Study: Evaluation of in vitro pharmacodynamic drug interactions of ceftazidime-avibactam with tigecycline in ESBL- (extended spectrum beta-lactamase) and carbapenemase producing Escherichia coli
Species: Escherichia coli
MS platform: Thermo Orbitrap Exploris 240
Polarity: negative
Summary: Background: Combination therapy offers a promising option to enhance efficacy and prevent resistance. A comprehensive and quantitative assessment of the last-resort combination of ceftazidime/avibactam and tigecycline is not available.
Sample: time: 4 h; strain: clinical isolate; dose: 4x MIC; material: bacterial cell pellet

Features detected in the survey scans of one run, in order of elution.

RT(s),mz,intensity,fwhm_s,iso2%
79,232.925,8.7e5,14,-
79,89.024,2.1e5,43,-
79,292.946,1.5e5,13,-
79,374.895,1.1e5,9,-
79,316.983,9.0e4,9,-
79,71.014,8.8e4,13,-
79,701.995,8.7e4,11,-
80,256.961,6.5e5,12,-
80,94.981,4.7e5,21,-
80,309.175,2.6e5,10,-
80,351.221,2.2e5,16,-
80,379.253,1.5e5,11,-
80,115.015,1.2e5,6,-
80,353.217,1.1e5,20,-
80,72.009,9.2e4,7,-
80,166.062,7.7e4,7,-
81,314.928,1.2e5,15,-
81,257.961,9.9e4,11,-
81,116.929,2.2e6,19,-
81,109.041,1.9e6,3,-
81,133.052,1.9e6,3,-
81,132.057,1.6e6,2,17
81,120.057,1.5e6,3,-
81,130.041,1.4e6,3,-
81,90.010,1.4e6,2,-
81,121.052,1.3e6,3,-
81,118.041,1.1e6,3,-
81,159.068,1.1e6,7,-
81,124.052,1.1e6,3,-
81,147.068,1.1e6,3,-
81,65.999,9.2e5,3,-
81,116.026,8.1e5,4,-
81,122.036,7.7e5,3,-
81,67.030,7.4e5,4,-
81,99.020,7.3e5,4,-
81,134.036,6.9e5,5,-
81,108.020,6.5e5,3,-
81,105.046,6.2e5,3,-
81,104.026,6.0e5,2,-
81,82.030,5.9e5,3,-
81,136.052,5.7e5,3,-
81,97.041,5.5e5,11,-
81,148.052,5.4e5,6,-
81,144.057,4.3e5,5,-
81,138.067,4.2e5,3,-
81,110.036,4.1e5,3,-
81,158.047,3.8e5,3,-
81,149.047,3.7e5,3,-
81,150.067,3.7e5,7,-
81,174.079,3.6e5,6,-
81,135.068,3.5e5,6,-
81,123.057,3.4e5,6,-
81,117.021,3.3e5,5,-
81,96.057,3.3e5,3,-
81,160.063,3.2e5,3,-
81,134.073,3.0e5,4,-
81,146.073,2.8e5,3,-
81,89.015,2.6e5,3,-
81,148.063,2.6e5,4,-
81,119.036,2.2e5,5,-
81,121.028,1.6e5,4,-
81,142.041,1.6e5,4,-
81,119.062,1.3e5,4,-
81,97.004,1.2e5,5,-
81,115.051,1.2e5,6,-
81,151.063,1.1e5,13,-
81,64.007,1.0e5,4,-
81,137.047,8.4e4,4,-
81,119.049,7.9e4,7,-
81,201.958,7.8e4,4,-
81,127.051,7.7e4,5,-
82,219.103,1.3e5,7,-
82,225.111,9.9e4,4,-
82,337.206,9.7e4,21,-
83,87.009,1.7e5,11,-
83,111.036,8.3e4,10,-
83,131.036,8.4e5,2,-
83,226.110,1.6e5,9,-
83,222.079,1.3e5,12,-
83,270.111,1.3e5,6,-
83,253.085,1.1e5,8,-
83,182.989,9.8e4,27,-
83,239.096,8.6e4,4,-
84,673.463,1.1e5,17,-
84,337.185,7.6e4,9,-
84,297.153,2.0e6,8,5
84,155.108,3.3e5,4,-
84,305.216,1.7e5,14,-
84,299.259,1.7e5,9,-
84,193.023,1.2e5,14,-
85,263.129,3.8e5,4,-
85,117.929,2.5e5,20,-
85,169.124,1.5e5,3,-
85,245.029,1.3e5,14,-
85,88.004,1.2e5,13,-
85,162.983,1.2e5,13,-
85,156.001,1.2e5,21,-
85,228.205,1.1e5,16,-
85,96.970,1.1e5,20,-
85,79.615,1.1e5,3,-
85,323.169,9.9e4,11,-
85,307.159,8.0e4,4,-
85,83.058,7.8e4,3,-
85,280.998,7.5e4,9,-
86,66.010,1.7e6,2,-
86,114.936,4.2e5,7,-
86,98.025,3.5e5,17,-
86,93.021,2.0e5,7,-
86,116.935,1.8e5,11,-
86,96.009,1.1e5,24,-
86,112.041,1.1e5,6,-
86,190.062,9.5e4,15,-
86,176.047,8.6e4,19,-
86,112.017,8.1e4,7,-
86,715.004,7.5e4,7,-
86,232.084,7.5e4,6,-
86,68.014,1.0e6,4,-
86,65.999,9.6e5,6,-
86,122.036,9.6e5,4,-
86,116.026,7.8e5,6,-
86,134.036,6.1e5,5,-
86,205.073,4.5e5,4,-
86,107.025,4.2e5,5,-
86,117.021,3.7e5,4,-
86,201.113,3.5e5,4,-
86,187.063,3.4e5,5,-
86,143.036,2.6e5,7,-
86,173.047,2.6e5,12,-
86,161.047,2.6e5,6,-
86,164.047,2.5e5,4,-
86,201.090,2.5e5,5,-
86,228.089,2.2e5,5,-
86,293.164,1.9e5,4,-
86,160.052,1.8e5,6,-
86,86.025,1.7e5,12,-
86,238.085,1.6e5,12,-
86,305.127,1.5e5,16,-
86,150.031,1.5e5,10,-
86,276.100,1.4e5,14,-
86,226.074,1.3e5,4,-
86,191.058,1.2e5,6,-
86,178.062,1.2e5,6,-
86,257.116,1.2e5,16,-
86,165.041,1.1e5,15,-
86,195.068,1.1e5,12,-
86,185.047,1.1e5,4,-
86,212.058,1.0e5,12,-
86,158.036,9.9e4,12,-
86,141.021,9.5e4,11,-
86,84.020,9.3e4,10,-
86,177.042,9.1e4,11,-
86,209.058,8.4e4,4,-
86,213.078,8.3e4,4,-
86,227.069,8.1e4,9,-
86,176.083,7.9e4,4,-
87,186.079,1.6e6,5,-
87,163.063,1.4e6,4,-
87,82.041,7.9e5,4,-
87,148.052,5.5e5,4,-
87,184.063,5.4e5,6,-
87,175.063,5.0e5,5,-
87,189.078,3.4e5,5,-
87,183.068,3.2e5,6,-
87,160.063,2.9e5,5,-
87,199.074,2.8e5,5,-
87,188.058,2.8e5,5,-
87,223.074,2.8e5,6,-
87,119.036,2.6e5,5,-
87,156.057,2.5e5,6,-
87,165.078,2.3e5,6,-
87,214.074,2.2e5,5,-
87,291.200,2.2e5,9,-
87,224.094,2.1e5,4,-
87,229.084,1.9e5,8,-
87,200.058,1.9e5,12,-
87,201.078,1.7e5,9,-
87,191.094,1.5e5,5,-
87,215.105,1.5e5,9,-
87,230.105,1.3e5,5,-
87,181.052,1.3e5,12,-
87,250.085,1.3e5,9,-
87,174.067,1.3e5,14,-
87,263.105,1.0e5,8,-
87,180.078,1.0e5,2,-
87,203.058,1.0e5,13,-
87,242.105,9.8e4,3,-
87,179.058,9.2e4,9,-
87,166.062,8.7e4,6,-
87,221.155,2.0e6,5,-
87,266.116,3.3e5,5,-
87,162.067,2.6e5,5,-
87,251.105,2.4e5,8,-
87,241.085,2.1e5,11,-
87,233.155,2.0e5,6,-
87,278.116,2.0e5,13,-
87,255.100,1.7e5,6,-
87,176.094,1.3e5,6,-
87,119.025,1.2e5,10,-
87,189.090,1.1e5,6,-
87,203.094,1.1e5,10,-
